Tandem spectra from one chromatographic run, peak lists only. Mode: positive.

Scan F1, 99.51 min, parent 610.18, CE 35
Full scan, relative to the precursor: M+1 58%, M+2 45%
tall: 266.987 / 355.158 / 370.997
medium: 281.250 / 550.712 / 592.513
short: 578.474 / 591.326

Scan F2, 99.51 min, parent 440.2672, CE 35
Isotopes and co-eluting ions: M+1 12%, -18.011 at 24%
tall: 421.976 / 423.056
medium: 188.091 / 299.159 / 314.837 / 325.050 / 327.372 / 337.272 / 353.245 / 355.355 / 369.322 / 373.354 / 384.305 / 386.793 / 403.285 / 405.081 / 411.435 / 412.132
short: 239.227 / 274.058 / 339.354 / 345.966

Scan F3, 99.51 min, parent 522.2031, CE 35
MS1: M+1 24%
tall: 217.645 / 491.094 / 503.470 / 504.613

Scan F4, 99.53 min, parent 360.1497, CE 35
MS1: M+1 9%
tall: 325.007 / 342.163
medium: 165.067 / 179.851 / 208.044 / 252.285 / 288.897 / 314.792 / 324.033 / 342.984 / 344.353
short: 145.006 / 163.202 / 267.282

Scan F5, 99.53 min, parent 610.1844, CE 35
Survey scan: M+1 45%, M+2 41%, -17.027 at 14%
tall: 355.019 / 371.039
medium: 267.068 / 281.033 / 339.081 / 341.205 / 415.063 / 564.454 / 576.712 / 591.563
short: 251.091 / 264.998 / 357.212 / 380.195 / 411.402 / 438.776 / 461.228 / 463.251

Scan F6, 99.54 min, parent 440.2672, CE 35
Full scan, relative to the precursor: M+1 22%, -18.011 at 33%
tall: 163.132 / 230.958 / 245.259 / 261.271 / 303.163 / 345.916 / 387.373 / 422.463
medium: 144.902 / 273.264 / 338.164 / 394.188

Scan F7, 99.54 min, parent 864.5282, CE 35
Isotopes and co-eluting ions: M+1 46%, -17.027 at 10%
tall: 313.289 / 315.176 / 384.031 / 639.527 / 697.413 / 743.422 / 847.268
medium: 267.187 / 329.389 / 419.263 / 423.977 / 443.094 / 564.266 / 567.267
short: 818.611

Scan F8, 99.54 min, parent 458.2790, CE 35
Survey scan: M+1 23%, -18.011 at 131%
tall: 174.970 / 176.046 / 201.057 / 215.163 / 297.116 / 300.069 / 373.317 / 384.164 / 388.752 / 426.857 / 440.107 / 441.171
medium: 217.101 / 391.730

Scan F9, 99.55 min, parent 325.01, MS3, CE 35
tall: 288.881

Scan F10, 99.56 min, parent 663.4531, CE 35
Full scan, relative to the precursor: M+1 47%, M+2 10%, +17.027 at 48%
tall: 552.287 / 608.423
medium: 495.424 / 551.351 / 607.616
short: 436.668 / 496.439 / 552.898

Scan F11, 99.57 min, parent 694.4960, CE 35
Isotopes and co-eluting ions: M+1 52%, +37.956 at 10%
tall: 664.580
medium: 663.801
short: 608.283

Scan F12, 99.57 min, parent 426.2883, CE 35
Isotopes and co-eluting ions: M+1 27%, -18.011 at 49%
tall: 209.207 / 280.941 / 390.939 / 408.325 / 408.945
medium: 271.045 / 310.208 / 339.411 / 390.336

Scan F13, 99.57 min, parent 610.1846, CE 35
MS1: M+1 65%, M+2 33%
tall: 267.195 / 355.115
medium: 281.104 / 371.174 / 425.364 / 592.351

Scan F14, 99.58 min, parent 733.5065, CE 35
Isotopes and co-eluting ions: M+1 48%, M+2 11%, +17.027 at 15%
tall: 464.063 / 525.874 / 612.309 / 675.838 / 697.881 / 699.381 / 703.542 / 716.565
medium: 644.318

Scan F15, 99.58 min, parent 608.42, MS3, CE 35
tall: 496.290 / 552.384
medium: 551.388
short: 495.209

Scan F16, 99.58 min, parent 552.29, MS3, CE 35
tall: 496.393
medium: 440.413 / 495.380

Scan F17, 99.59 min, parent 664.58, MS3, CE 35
tall: 551.544 / 552.390 / 608.015 / 608.651
medium: 495.965
short: 491.569

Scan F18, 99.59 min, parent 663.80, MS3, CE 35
tall: 495.265 / 551.258 / 607.259 / 608.086
medium: 346.596

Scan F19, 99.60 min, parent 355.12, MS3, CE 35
tall: 267.108
medium: 284.955 / 308.060
short: 339.190

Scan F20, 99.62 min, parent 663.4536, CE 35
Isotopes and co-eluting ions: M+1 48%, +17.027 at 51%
tall: 552.367 / 607.401 / 608.360
medium: 496.357 / 551.369
short: 355.149 / 398.406 / 467.320 / 495.318 / 646.665

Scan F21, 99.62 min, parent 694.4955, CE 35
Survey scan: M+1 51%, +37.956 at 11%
tall: 664.302
medium: 608.276
short: 607.436

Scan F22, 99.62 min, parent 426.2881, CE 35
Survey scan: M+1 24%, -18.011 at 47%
tall: 380.300 / 408.221
medium: 163.193 / 271.125 / 281.351 / 339.167 / 381.303 / 391.265 / 409.406
short: 209.089

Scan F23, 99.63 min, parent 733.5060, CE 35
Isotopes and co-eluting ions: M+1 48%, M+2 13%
tall: 399.369 / 515.676 / 518.510 / 613.152 / 716.215 / 717.365
medium: 465.305 / 631.717 / 671.280 / 674.794

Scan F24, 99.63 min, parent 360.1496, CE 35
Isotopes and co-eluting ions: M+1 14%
tall: 324.903
medium: 232.830 / 275.256 / 307.187 / 329.209 / 342.418
short: 111.064 / 144.182 / 165.216 / 177.114 / 198.127 / 251.051 / 252.040 / 258.049 / 293.211 / 306.361 / 310.937 / 314.315 / 331.965 / 343.100

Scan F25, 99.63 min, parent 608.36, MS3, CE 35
tall: 551.629 / 552.428
medium: 495.209 / 496.185

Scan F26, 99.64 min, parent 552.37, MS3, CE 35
tall: 496.277
short: 404.404 / 496.916 / 522.525

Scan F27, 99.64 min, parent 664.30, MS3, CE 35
tall: 552.275 / 607.484 / 608.359
medium: 551.262
short: 496.502

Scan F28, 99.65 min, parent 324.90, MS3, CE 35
tall: 258.686 / 295.612

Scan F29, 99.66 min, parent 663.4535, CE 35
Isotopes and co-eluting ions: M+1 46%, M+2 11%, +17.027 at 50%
tall: 552.334 / 607.666 / 608.501
medium: 551.284
short: 495.382 / 496.422

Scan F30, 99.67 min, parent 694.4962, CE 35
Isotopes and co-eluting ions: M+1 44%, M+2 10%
tall: 664.514
medium: 607.981 / 663.578

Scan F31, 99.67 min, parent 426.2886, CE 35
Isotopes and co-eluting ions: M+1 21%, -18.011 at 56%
tall: 211.987 / 263.310 / 377.125 / 390.848 / 395.367 / 408.412
medium: 276.002

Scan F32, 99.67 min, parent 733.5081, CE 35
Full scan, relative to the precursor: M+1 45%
tall: 260.970 / 345.007 / 396.275 / 507.590 / 521.640 / 572.160 / 611.961 / 674.809 / 689.492
medium: 674.117 / 717.504

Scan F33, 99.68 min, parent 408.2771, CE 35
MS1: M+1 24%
tall: 142.960 / 251.011 / 280.311 / 343.016 / 358.934 / 372.840 / 377.331 / 385.828 / 390.347
medium: 137.124 / 183.217 / 185.105 / 201.234 / 213.256 / 287.261 / 297.001 / 341.361 / 357.350 / 360.276 / 364.064 / 367.315
short: 139.135

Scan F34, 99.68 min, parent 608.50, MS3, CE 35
tall: 496.419 / 552.379
medium: 495.166
short: 551.244

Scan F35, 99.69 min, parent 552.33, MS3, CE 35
tall: 496.401
medium: 495.379

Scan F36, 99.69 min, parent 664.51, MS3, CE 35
tall: 552.320 / 607.865 / 608.567
medium: 551.335

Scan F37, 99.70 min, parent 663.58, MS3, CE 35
tall: 382.072 / 487.983 / 607.425

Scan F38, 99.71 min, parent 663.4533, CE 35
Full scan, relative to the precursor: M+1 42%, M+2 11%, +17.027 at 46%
tall: 551.279 / 607.348
short: 495.294

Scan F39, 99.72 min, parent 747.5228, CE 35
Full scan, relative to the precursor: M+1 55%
tall: 544.562 / 607.413 / 612.647 / 664.438

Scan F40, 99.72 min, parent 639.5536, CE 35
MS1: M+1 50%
tall: 387.063 / 407.072 / 599.361 / 611.695 / 621.425
medium: 190.961 / 231.048 / 385.004 / 605.363
short: 388.846

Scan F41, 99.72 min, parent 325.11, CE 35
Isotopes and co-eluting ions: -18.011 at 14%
tall: 268.169 / 269.265 / 289.007 / 307.103
medium: 138.093 / 163.212 / 190.827 / 196.975 / 258.885 / 313.105
short: 109.011 / 117.081 / 126.946 / 212.097

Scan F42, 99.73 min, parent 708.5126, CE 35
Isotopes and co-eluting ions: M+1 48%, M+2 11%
tall: 663.383
medium: 613.554
short: 406.399 / 607.190 / 617.752 / 673.382 / 676.883

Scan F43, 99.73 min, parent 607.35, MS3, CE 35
tall: 495.342 / 551.412

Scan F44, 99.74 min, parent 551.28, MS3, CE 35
tall: 495.309

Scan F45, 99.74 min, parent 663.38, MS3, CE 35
tall: 551.310 / 607.472

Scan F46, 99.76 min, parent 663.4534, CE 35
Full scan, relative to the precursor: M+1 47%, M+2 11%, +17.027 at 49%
tall: 551.379 / 607.444
medium: 495.404

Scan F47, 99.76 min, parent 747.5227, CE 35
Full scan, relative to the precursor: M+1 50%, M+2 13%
tall: 658.680 / 663.324

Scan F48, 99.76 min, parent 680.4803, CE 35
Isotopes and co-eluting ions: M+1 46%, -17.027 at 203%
tall: 334.272 / 414.253 / 603.608 / 662.713

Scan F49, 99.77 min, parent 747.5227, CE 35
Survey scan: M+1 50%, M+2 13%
tall: 657.125 / 664.251 / 664.892

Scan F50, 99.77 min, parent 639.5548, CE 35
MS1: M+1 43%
tall: 383.246 / 389.224 / 567.275 / 611.499 / 621.311

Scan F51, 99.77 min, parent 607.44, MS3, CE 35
tall: 495.247 / 551.357

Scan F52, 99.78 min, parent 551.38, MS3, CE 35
tall: 495.343

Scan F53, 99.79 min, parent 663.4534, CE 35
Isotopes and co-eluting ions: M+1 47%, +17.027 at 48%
tall: 551.421 / 607.325
short: 495.299

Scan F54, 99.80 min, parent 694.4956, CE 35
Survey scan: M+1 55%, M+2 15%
tall: 663.332
medium: 607.282

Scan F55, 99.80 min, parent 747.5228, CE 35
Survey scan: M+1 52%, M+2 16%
tall: 663.503
medium: 481.368 / 612.233 / 730.438
short: 440.146 / 545.621 / 699.864 / 716.091

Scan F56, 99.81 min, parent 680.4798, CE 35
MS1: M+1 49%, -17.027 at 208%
tall: 272.335 / 415.144 / 470.203 / 498.158 / 613.571 / 662.009

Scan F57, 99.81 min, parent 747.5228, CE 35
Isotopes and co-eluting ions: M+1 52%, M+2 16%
tall: 664.376
medium: 382.150 / 704.768 / 730.658
short: 460.275

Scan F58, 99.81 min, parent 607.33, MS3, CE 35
tall: 495.301 / 551.373

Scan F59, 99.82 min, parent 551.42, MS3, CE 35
tall: 495.271

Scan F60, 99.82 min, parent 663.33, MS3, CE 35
tall: 551.326 / 607.402
medium: 495.316

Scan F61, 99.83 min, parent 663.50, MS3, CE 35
tall: 551.256 / 607.502
medium: 210.873

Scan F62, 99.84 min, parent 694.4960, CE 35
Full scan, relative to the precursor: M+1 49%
tall: 663.350
medium: 607.382

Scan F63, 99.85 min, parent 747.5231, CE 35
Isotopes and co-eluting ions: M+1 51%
tall: 663.359
medium: 265.051 / 537.529 / 716.185
short: 374.233 / 607.609 / 609.198

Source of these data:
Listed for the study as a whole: food metagenome, blank sample
Instrument: LTQ-FT (Thermo Fisher Scientific)
Run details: food: Honey; organism: food metagenome
Project: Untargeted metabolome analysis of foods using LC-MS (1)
